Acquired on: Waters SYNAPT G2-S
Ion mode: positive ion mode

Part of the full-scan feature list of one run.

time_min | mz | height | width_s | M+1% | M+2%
1.45 | 285.145 | 1.6e4 | 3 | - | -
1.45 | 440.213 | 1.5e4 | 3 | - | -
1.45 | 213.123 | 1.4e4 | 4 | - | -
1.45 | 343.161 | 1.3e4 | 4 | - | -
1.45 | 182.081 | 1.2e4 | 4 | - | -
1.45 | 172.097 | 1.2e4 | 4 | 8 | -
1.45 | 171.065 | 1.0e4 | 3 | - | -
1.45 | 169.097 | 1.0e4 | 3 | - | -
1.45 | 178.050 | 1.0e4 | 4 | - | -
1.45 | 189.123 | 9.3e3 | 4 | - | -
1.47 | 120.081 | 6.0e4 | 4 | - | -
1.47 | 310.129 | 5.2e4 | 3 | - | -
1.47 | 311.125 | 2.7e4 | 4 | - | -
1.47 | 166.086 | 1.7e4 | 4 | - | -
1.47 | 366.119 | 1.5e4 | 5 | - | -
1.47 | 244.118 | 1.4e4 | 4 | - | -
1.47 | 261.144 | 1.1e4 | 8 | - | -
1.47 | 156.102 | 1.1e4 | 4 | - | -
1.48 | 297.145 | 3.4e6 | 3 | 14 | 1
1.48 | 227.103 | 4.0e4 | 4 | - | -
1.48 | 192.102 | 3.0e4 | 4 | 12 | -
1.48 | 255.134 | 1.9e4 | 6 | 17 | -
1.48 | 253.154 | 1.9e4 | 4 | - | -
1.48 | 180.088 | 1.9e4 | 4 | - | -
1.48 | 210.113 | 1.1e4 | 4 | - | -
1.50 | 220.118 | 1.8e5 | 3 | - | -
1.50 | 202.108 | 5.9e4 | 3 | - | -
1.50 | 189.087 | 3.7e4 | 4 | 13 | -
1.50 | 184.097 | 3.6e4 | 3 | - | -
1.50 | 287.160 | 2.8e4 | 3 | - | -
1.50 | 242.100 | 1.9e4 | 3 | - | -
1.50 | 243.134 | 1.5e4 | 4 | - | -
1.50 | 116.071 | 1.3e4 | 4 | - | -
1.52 | 279.134 | 5.6e4 | 5 | 16 | -
1.52 | 283.129 | 1.1e4 | 4 | - | -
1.53 | 273.144 | 1.4e4 | 5 | - | -
1.53 | 227.139 | 1.1e4 | 4 | - | -
1.53 | 198.113 | 1.0e4 | 4 | - | -
1.55 | 325.139 | 1.0e5 | 3 | - | -
1.55 | 226.108 | 7.4e4 | 5 | 11 | -
1.55 | 280.166 | 2.8e4 | 4 | - | -
1.55 | 129.055 | 2.1e4 | 5 | - | -
1.55 | 132.066 | 1.6e4 | 4 | - | -
1.55 | 330.082 | 1.5e4 | 6 | - | -
1.55 | 154.050 | 1.2e4 | 7 | - | -
1.57 | 206.045 | 7.0e5 | 3 | 9 | -
1.57 | 311.160 | 2.1e5 | 4 | - | -
1.57 | 178.050 | 1.3e5 | 3 | - | -
1.57 | 188.034 | 1.0e5 | 3 | - | -
1.57 | 160.040 | 7.4e4 | 3 | - | -
1.57 | 132.045 | 1.2e4 | 5 | - | -
1.59 | 247.129 | 5.0e4 | 6 | 10 | -
1.59 | 201.124 | 2.5e4 | 6 | 7 | -
1.59 | 626.314 | 1.2e4 | 3 | - | -
1.59 | 299.161 | 1.2e4 | 4 | - | -
1.60 | 204.069 | 2.2e4 | 4 | - | -
1.62 | 188.071 | 3.6e4 | 4 | - | -
1.62 | 240.123 | 2.6e4 | 6 | - | -
1.62 | 190.087 | 2.2e4 | 5 | - | -
1.62 | 229.155 | 2.1e4 | 6 | 15 | -
1.62 | 304.150 | 1.9e4 | 4 | - | -
1.62 | 186.058 | 1.7e4 | 4 | - | -
1.62 | 146.060 | 1.6e4 | 5 | - | -
1.62 | 236.092 | 1.1e4 | 6 | - | -
1.62 | 116.071 | 1.1e4 | 7 | - | -
1.65 | 382.110 | 1.1e4 | 6 | - | -
1.67 | 190.050 | 3.1e5 | 5 | - | -
1.67 | 144.045 | 5.6e4 | 5 | 8 | -
1.67 | 172.039 | 5.2e4 | 7 | - | -
1.67 | 150.055 | 1.8e4 | 4 | - | -
1.67 | 156.102 | 1.1e4 | 7 | - | -
1.68 | 281.113 | 3.3e4 | 4 | - | -
1.68 | 235.108 | 1.3e4 | 4 | - | -
1.68 | 209.129 | 1.1e4 | 3 | - | -
1.68 | 435.128 | 1.1e4 | 3 | - | -
1.70 | 181.061 | 8.4e4 | 5 | - | -
1.70 | 145.088 | 2.4e4 | 3 | - | -
1.70 | 585.287 | 9.5e3 | 2 | - | -
1.72 | 210.112 | 1.5e4 | 3 | - | -
1.72 | 316.175 | 1.1e4 | 3 | - | -
1.72 | 447.092 | 1.1e4 | 4 | - | -
1.72 | 154.086 | 1.1e4 | 3 | - | -
1.73 | 338.087 | 8.6e5 | 3 | 14 | -
1.73 | 162.055 | 2.5e5 | 4 | 8 | -
1.73 | 295.129 | 3.0e4 | 5 | - | -
1.73 | 346.222 | 2.2e4 | 3 | - | -
1.73 | 166.086 | 1.7e4 | 5 | - | -
1.73 | 120.081 | 9.4e3 | 13 | 7 | -
1.75 | 273.075 | 1.9e4 | 4 | 19 | -
1.79 | 147.044 | 3.3e4 | 3 | - | -
1.79 | 318.191 | 2.1e4 | 3 | - | -
1.79 | 179.070 | 1.1e4 | 4 | - | -
1.79 | 241.086 | 1.1e4 | 5 | 16 | -
1.80 | 239.139 | 5.9e4 | 3 | - | -
1.80 | 134.097 | 3.4e4 | 3 | - | -
1.80 | 197.129 | 1.8e4 | 4 | - | -
1.80 | 208.097 | 1.5e4 | 4 | - | -
1.80 | 236.092 | 9.6e3 | 4 | - | -
1.82 | 377.145 | 1.2e5 | 3 | - | -
1.82 | 168.113 | 2.9e4 | 3 | - | -
1.82 | 227.128 | 2.8e4 | 4 | - | -
1.82 | 411.162 | 2.0e4 | 4 | 18 | -
1.82 | 209.117 | 2.0e4 | 6 | - | -
1.82 | 217.097 | 1.8e4 | 4 | 13 | -
1.82 | 191.107 | 1.3e4 | 4 | - | -
1.84 | 263.103 | 2.7e4 | 3 | 13 | -
1.84 | 157.076 | 2.1e4 | 3 | 15 | -
1.84 | 203.082 | 1.7e4 | 3 | 15 | -
1.84 | 245.093 | 1.6e4 | 5 | 13 | -
1.84 | 221.092 | 1.3e4 | 3 | - | -
1.84 | 130.065 | 9.8e3 | 5 | 10 | -
1.85 | 166.123 | 1.1e4 | 4 | - | -
1.87 | 366.155 | 4.2e5 | 4 | 17 | -
1.87 | 164.071 | 9.8e4 | 5 | - | -
1.87 | 190.123 | 4.1e4 | 4 | - | -
1.87 | 350.123 | 1.8e4 | 4 | - | -
1.87 | 181.134 | 1.2e4 | 7 | - | -
1.89 | 118.066 | 6.7e4 | 4 | - | -
1.89 | 263.139 | 3.5e4 | 13 | - | -
1.89 | 105.034 | 3.1e4 | 5 | - | -
1.89 | 116.071 | 1.0e4 | 14 | - | -
1.92 | 255.065 | 2.8e5 | 4 | - | -
1.92 | 226.144 | 4.4e4 | 4 | - | -
1.92 | 177.055 | 9.6e3 | 4 | - | -
1.93 | 279.134 | 1.2e5 | 5 | - | -
1.93 | 237.124 | 5.8e4 | 5 | - | -
1.93 | 319.127 | 4.3e4 | 5 | - | -
1.93 | 251.139 | 3.3e4 | 4 | 14 | 3
1.93 | 219.113 | 2.4e4 | 6 | - | -
1.93 | 192.102 | 2.1e4 | 5 | - | -
1.93 | 134.097 | 1.5e4 | 7 | - | -
1.93 | 417.118 | 1.2e4 | 3 | - | -
1.93 | 261.123 | 1.2e4 | 5 | - | -
1.95 | 285.076 | 8.2e4 | 3 | 14 | -
1.95 | 209.117 | 8.9e3 | 3 | - | -
1.97 | 189.033 | 1.3e4 | 7 | - | -
1.99 | 197.117 | 1.7e4 | 4 | - | -
1.99 | 285.124 | 1.2e4 | 6 | 17 | -
1.99 | 302.150 | 1.0e4 | 6 | - | -
2.00 | 493.280 | 9.8e3 | 4 | 35 | -
2.00 | 162.055 | 9.5e3 | 4 | - | -
2.02 | 226.144 | 6.3e4 | 3 | - | -
2.02 | 428.189 | 3.7e4 | 3 | 20 | -
2.02 | 234.149 | 3.0e4 | 4 | 14 | -
2.02 | 444.161 | 1.2e4 | 5 | - | -
2.02 | 180.139 | 1.1e4 | 5 | - | -
2.02 | 109.102 | 9.6e3 | 4 | - | -
2.05 | 172.097 | 4.0e4 | 3 | - | -
2.05 | 297.144 | 2.8e4 | 4 | 14 | -
2.05 | 255.134 | 1.1e4 | 5 | - | -
2.09 | 257.081 | 1.2e5 | 4 | 13 | -
2.09 | 146.060 | 6.6e4 | 4 | - | -
2.09 | 433.113 | 6.4e4 | 4 | 20 | -
2.11 | 215.118 | 1.3e4 | 6 | - | -
2.12 | 180.102 | 4.6e4 | 4 | - | -
2.12 | 208.097 | 2.0e4 | 4 | - | -
2.12 | 331.136 | 1.2e4 | 3 | - | -
2.12 | 248.090 | 9.2e3 | 6 | - | -
2.14 | 234.149 | 9.5e3 | 4 | - | -
2.16 | 182.129 | 3.7e4 | 4 | 10 | -
2.16 | 170.097 | 1.3e4 | 5 | 14 | -
2.19 | 240.160 | 2.0e4 | 5 | - | -
2.20 | 431.097 | 3.7e4 | 5 | - | -
2.20 | 255.065 | 2.3e4 | 5 | - | -
2.20 | 316.212 | 1.7e4 | 3 | - | -
2.22 | 297.144 | 2.7e4 | 4 | 15 | -
2.22 | 216.123 | 2.6e4 | 4 | 12 | -
2.22 | 319.126 | 2.0e4 | 3 | - | -
2.22 | 238.105 | 1.8e4 | 4 | 11 | -
2.22 | 438.238 | 1.2e4 | 4 | - | -
2.27 | 206.079 | 2.2e4 | 4 | - | -
2.27 | 109.065 | 1.2e4 | 4 | - | -
2.29 | 179.082 | 3.4e4 | 3 | - | -
2.31 | 130.065 | 1.6e5 | 3 | - | -
2.31 | 233.092 | 4.2e4 | 3 | - | -
2.31 | 255.074 | 2.0e4 | 3 | - | -
2.31 | 158.060 | 1.1e4 | 3 | - | -
2.32 | 182.129 | 1.6e5 | 4 | 9 | -
2.32 | 452.155 | 1.6e4 | 3 | 20 | -
2.32 | 259.096 | 1.3e4 | 3 | - | -
2.36 | 257.081 | 2.0e5 | 4 | 13 | -
2.36 | 455.094 | 1.8e4 | 4 | 21 | -
2.36 | 433.113 | 1.7e4 | 4 | 22 | -
2.41 | 208.095 | 4.9e4 | 5 | - | -
2.41 | 226.144 | 3.1e4 | 5 | 12 | -
2.41 | 186.113 | 2.1e4 | 5 | - | -
2.41 | 248.126 | 1.3e4 | 6 | - | -
2.41 | 266.137 | 1.0e4 | 8 | 19 | -
2.43 | 270.079 | 1.3e4 | 8 | 17 | -
2.43 | 190.123 | 1.3e4 | 7 | 13 | -
2.45 | 447.092 | 3.3e5 | 5 | 19 | 4
2.45 | 271.060 | 1.8e5 | 5 | 13 | -
2.45 | 433.113 | 1.2e4 | 5 | - | -
2.47 | 344.207 | 1.3e4 | 3 | - | -
2.49 | 503.118 | 4.2e4 | 3 | 24 | -
2.49 | 316.212 | 2.1e4 | 3 | - | -
2.49 | 255.065 | 1.5e4 | 4 | 14 | -
2.49 | 226.155 | 1.4e4 | 4 | - | -
2.52 | 234.149 | 1.4e4 | 4 | - | -
2.54 | 230.139 | 2.7e4 | 4 | 12 | -
2.54 | 919.189 | 1.5e4 | 3 | - | -
2.54 | 471.089 | 1.2e4 | 5 | 22 | -
2.54 | 252.121 | 1.2e4 | 4 | 11 | -
2.54 | 897.208 | 9.5e3 | 3 | - | -
2.56 | 273.076 | 4.1e5 | 4 | 12 | 2
2.56 | 449.108 | 2.3e5 | 4 | 19 | 4
2.57 | 316.212 | 3.2e4 | 4 | 18 | -
2.63 | 202.123 | 1.2e4 | 4 | - | -
2.64 | 206.081 | 9.0e3 | 4 | - | -
2.68 | 271.060 | 5.2e4 | 5 | 15 | -
2.68 | 239.139 | 2.8e4 | 5 | 13 | -
2.68 | 134.097 | 1.6e4 | 5 | 9 | -
2.68 | 305.111 | 1.5e4 | 3 | - | -
2.68 | 264.120 | 1.1e4 | 5 | 13 | -
2.68 | 242.139 | 9.8e3 | 5 | 14 | -
2.74 | 191.118 | 9.4e3 | 5 | 16 | -
2.76 | 289.116 | 3.5e4 | 4 | - | -
2.76 | 252.160 | 1.3e4 | 4 | 16 | -
2.77 | 230.079 | 2.7e4 | 4 | 11 | -
2.77 | 105.070 | 1.3e4 | 4 | - | -
2.77 | 208.097 | 1.0e4 | 4 | - | -
2.77 | 133.065 | 9.7e3 | 4 | - | -
2.79 | 220.064 | 6.1e4 | 5 | 8 | -
2.79 | 145.991 | 1.6e4 | 5 | - | -
2.81 | 267.137 | 1.7e4 | 7 | 20 | -
2.88 | 309.145 | 3.4e4 | 4 | 15 | 2
2.91 | 177.164 | 5.1e4 | 5 | 12 | -
2.91 | 411.199 | 3.3e4 | 6 | 20 | 4
2.91 | 271.060 | 1.7e4 | 4 | 12 | -
2.95 | 273.076 | 2.0e5 | 5 | 12 | 1
2.95 | 471.090 | 2.1e4 | 5 | 19 | -
2.95 | 466.134 | 1.3e4 | 5 | - | -
2.95 | 449.107 | 1.2e4 | 5 | 24 | -
2.96 | 146.060 | 1.2e4 | 4 | - | -
2.96 | 118.065 | 1.0e4 | 4 | - | -
3.01 | 186.113 | 1.3e4 | 4 | 13 | -
3.01 | 266.139 | 9.3e3 | 5 | 20 | -
3.03 | 200.128 | 1.1e4 | 4 | - | -
3.03 | 240.121 | 9.9e3 | 4 | - | -
3.06 | 416.264 | 2.0e4 | 4 | 17 | -
3.06 | 383.113 | 1.5e4 | 7 | 24 | -
3.08 | 436.160 | 6.9e4 | 4 | 19 | -
3.08 | 243.102 | 5.1e4 | 4 | 15 | -
3.08 | 441.116 | 2.9e4 | 4 | 19 | -
3.08 | 206.082 | 1.3e4 | 4 | 14 | -
3.10 | 131.050 | 2.5e5 | 4 | 8 | 1
3.10 | 103.055 | 1.3e5 | 4 | 8 | -
3.10 | 228.063 | 4.0e4 | 4 | 12 | -
3.10 | 654.175 | 2.4e4 | 4 | 33 | -
3.10 | 449.102 | 1.8e4 | 4 | 26 | -
3.10 | 118.066 | 1.1e4 | 4 | - | -
3.10 | 435.114 | 1.1e4 | 4 | 24 | -
3.13 | 255.065 | 3.2e4 | 14 | 16 | 2
3.15 | 297.145 | 7.3e4 | 4 | 13 | 2
3.15 | 319.126 | 1.6e4 | 4 | 16 | -
3.15 | 192.102 | 1.1e4 | 4 | - | -
3.15 | 255.134 | 9.8e3 | 4 | - | -
3.18 | 243.102 | 1.2e5 | 4 | 14 | 1
3.18 | 383.112 | 9.0e4 | 4 | 18 | 3
3.18 | 436.160 | 8.3e4 | 4 | 21 | 4
3.18 | 441.115 | 3.9e4 | 5 | 19 | 4
3.18 | 419.133 | 2.6e4 | 4 | 22 | 5
3.18 | 308.104 | 2.5e4 | 4 | - | -
3.18 | 123.044 | 2.2e4 | 5 | 7 | -
3.18 | 309.110 | 1.2e4 | 4 | 18 | -
3.18 | 457.086 | 1.2e4 | 5 | 21 | 9
3.18 | 267.102 | 1.2e4 | 4 | 21 | -
3.18 | 107.050 | 1.2e4 | 4 | 8 | -
3.18 | 365.102 | 9.7e3 | 4 | 20 | -
3.18 | 133.065 | 9.1e3 | 4 | - | -
3.22 | 372.238 | 1.7e4 | 5 | 18 | -
3.23 | 278.136 | 1.6e4 | 5 | 15 | -
3.36 | 239.139 | 1.5e4 | 4 | 14 | -
3.50 | 216.138 | 5.8e4 | 5 | 13 | -
3.50 | 150.092 | 2.2e4 | 5 | 9 | -
3.50 | 201.115 | 1.2e4 | 5 | - | -
3.55 | 245.096 | 5.4e4 | 5 | 11 | 5
3.58 | 519.113 | 4.0e4 | 4 | 24 | 5
3.58 | 175.148 | 2.2e4 | 4 | 12 | -
3.58 | 409.183 | 2.2e4 | 4 | 16 | -
3.58 | 271.060 | 1.0e4 | 5 | 16 | -
3.74 | 303.131 | 2.6e4 | 4 | 12 | 3
3.75 | 270.170 | 1.3e5 | 5 | 13 | 1
3.75 | 252.160 | 9.1e4 | 5 | 14 | -
3.75 | 292.152 | 6.3e4 | 5 | 13 | -
3.75 | 177.128 | 2.2e4 | 5 | 15 | -
3.82 | 234.149 | 1.5e4 | 5 | 15 | -
4.07 | 397.183 | 2.6e4 | 5 | 20 | -
4.07 | 195.138 | 1.9e4 | 5 | 13 | -
4.44 | 299.055 | 1.1e4 | 5 | 16 | 4
4.51 | 255.065 | 3.8e4 | 4 | 15 | -
4.71 | 445.112 | 1.9e4 | 5 | 22 | 5
4.87 | 374.253 | 1.1e4 | 5 | 20 | 2
5.21 | 271.096 | 1.2e4 | 4 | - | -
5.35 | 251.161 | 6.2e4 | 4 | 13 | -
5.46 | 489.102 | 2.5e4 | 3 | - | -
5.48 | 271.060 | 1.5e4 | 16 | 14 | -
5.51 | 705.380 | 3.9e4 | 6 | 40 | 10
5.53 | 374.253 | 2.6e4 | 6 | 20 | -
5.70 | 344.152 | 1.1e4 | 5 | - | -
5.76 | 398.253 | 1.7e4 | 3 | - | -
5.83 | 1166.078 | 9.0e4 | 5 | 123 | -
5.83 | 410.180 | 8.9e4 | 3 | - | -
5.83 | 1165.953 | 4.4e4 | 5 | - | -
5.83 | 888.775 | 1.1e4 | 5 | - | -
5.85 | 1097.838 | 1.1e5 | 5 | - | -
5.85 | 1097.604 | 1.1e5 | 5 | - | -
5.85 | 1097.898 | 9.2e4 | 5 | - | -
5.85 | 1097.544 | 9.0e4 | 5 | 34 | -
5.85 | 1036.737 | 8.7e4 | 5 | - | -
5.85 | 1036.904 | 8.3e4 | 5 | - | -
5.85 | 982.225 | 6.3e4 | 5 | - | -
5.85 | 1166.015 | 6.0e4 | 5 | - | -
5.85 | 982.383 | 5.4e4 | 5 | - | -
5.85 | 982.172 | 4.9e4 | 5 | - | -
5.85 | 982.436 | 4.6e4 | 5 | - | -
5.85 | 1037.072 | 4.5e4 | 5 | - | -
5.85 | 1037.127 | 2.9e4 | 5 | - | -
5.85 | 1166.706 | 2.5e4 | 5 | - | -
5.85 | 933.114 | 2.5e4 | 6 | - | -
5.85 | 933.364 | 2.1e4 | 5 | - | -
5.85 | 933.062 | 1.8e4 | 5 | - | -
5.85 | 1100.012 | 1.4e4 | 8 | - | -
5.85 | 1037.240 | 1.4e4 | 8 | 188 | -
5.85 | 933.465 | 1.3e4 | 6 | - | -
5.85 | 1099.779 | 1.2e4 | 4 | - | -
5.85 | 1168.575 | 1.1e4 | 8 | - | -
5.85 | 1038.678 | 9.2e3 | 8 | - | -
5.87 | 1040.294 | 4.5e5 | 3 | - | -
5.87 | 1101.545 | 4.2e5 | 3 | 2 | -
5.87 | 1036.786 | 3.7e5 | 4 | - | -
5.87 | 1097.779 | 3.6e5 | 4 | - | -
5.87 | 1101.484 | 3.3e5 | 3 | - | -
5.87 | 1101.426 | 3.3e5 | 3 | - | -
5.87 | 1101.602 | 3.3e5 | 3 | - | -
5.87 | 1040.182 | 3.2e5 | 3 | - | -
5.87 | 1101.367 | 3.2e5 | 3 | - | -
5.87 | 1040.236 | 3.1e5 | 3 | - | -
5.87 | 1040.401 | 3.0e5 | 6 | - | -
5.87 | 1097.720 | 2.8e5 | 5 | 2 | 3
5.87 | 1036.846 | 2.8e5 | 4 | - | -
5.87 | 1170.263 | 2.7e5 | 4 | - | -
5.87 | 1101.662 | 2.6e5 | 4 | - | -
5.87 | 1170.326 | 2.6e5 | 6 | - | -
5.87 | 1097.660 | 2.5e5 | 5 | - | -
5.87 | 985.594 | 2.2e5 | 3 | - | -
5.87 | 1166.202 | 2.2e5 | 5 | - | -
5.87 | 1101.789 | 2.2e5 | 4 | - | -
5.87 | 1040.569 | 2.1e5 | 3 | - | -
5.87 | 1166.327 | 2.1e5 | 5 | - | -
5.87 | 982.274 | 2.0e5 | 4 | - | -
5.87 | 1036.626 | 2.0e5 | 4 | - | -
5.87 | 985.807 | 1.9e5 | 3 | - | -
5.87 | 1097.957 | 1.9e5 | 4 | - | -
5.87 | 1166.265 | 1.9e5 | 5 | - | -
5.87 | 1098.077 | 1.8e5 | 4 | - | -
5.87 | 1166.140 | 1.7e5 | 5 | - | -
5.87 | 1097.488 | 1.7e5 | 4 | - | -
5.87 | 985.436 | 1.7e5 | 3 | - | -
5.87 | 1101.189 | 1.7e5 | 3 | - | -
5.87 | 985.388 | 1.7e5 | 3 | - | -
5.87 | 936.366 | 1.7e5 | 3 | - | -
5.87 | 1166.514 | 1.6e5 | 4 | - | -
5.87 | 1098.018 | 1.6e5 | 4 | - | -
5.87 | 1039.348 | 1.6e5 | 4 | - | -
5.87 | 1101.721 | 1.5e5 | 7 | - | -
5.87 | 1039.464 | 1.5e5 | 7 | 53 | -
5.87 | 982.481 | 1.5e5 | 4 | - | -
5.87 | 933.216 | 1.4e5 | 4 | - | -
5.87 | 1100.302 | 1.4e5 | 4 | 79 | 5
5.87 | 1169.951 | 1.4e5 | 5 | - | -
5.87 | 984.806 | 1.4e5 | 4 | - | -
5.87 | 1100.661 | 1.3e5 | 10 | - | -
5.87 | 1040.016 | 1.3e5 | 3 | 261 | -
5.87 | 936.519 | 1.3e5 | 3 | - | -
5.87 | 1166.454 | 1.3e5 | 5 | - | -
5.87 | 1040.625 | 1.3e5 | 7 | - | -
5.87 | 985.328 | 1.2e5 | 5 | 246 | -
5.87 | 1036.570 | 1.2e5 | 4 | 22 | 7
5.87 | 982.546 | 1.2e5 | 4 | - | -
5.87 | 1169.328 | 1.2e5 | 8 | - | -
5.87 | 982.329 | 1.2e5 | 5 | - | -
5.87 | 1097.364 | 1.1e5 | 4 | - | -
5.87 | 985.857 | 1.1e5 | 6 | - | -
5.87 | 985.910 | 1.1e5 | 6 | - | -
5.87 | 1036.458 | 1.1e5 | 4 | 70 | -
5.87 | 1101.130 | 1.0e5 | 5 | - | -
5.87 | 1100.483 | 9.8e4 | 10 | - | -
5.87 | 1100.718 | 9.7e4 | 8 | - | -
5.87 | 933.311 | 9.7e4 | 4 | - | -
5.87 | 985.273 | 9.5e4 | 3 | - | -
5.87 | 1165.145 | 9.4e4 | 9 | - | -
5.87 | 1170.704 | 9.1e4 | 7 | - | -
5.87 | 1097.423 | 9.0e4 | 5 | 32 | -
5.87 | 1165.893 | 8.5e4 | 4 | 216 | -
5.87 | 1168.949 | 8.4e4 | 4 | - | -
5.87 | 1098.138 | 8.4e4 | 4 | 36 | 37
5.87 | 933.017 | 8.3e4 | 4 | - | -
5.87 | 1100.778 | 8.3e4 | 8 | - | -
5.87 | 1100.838 | 8.0e4 | 10 | - | -
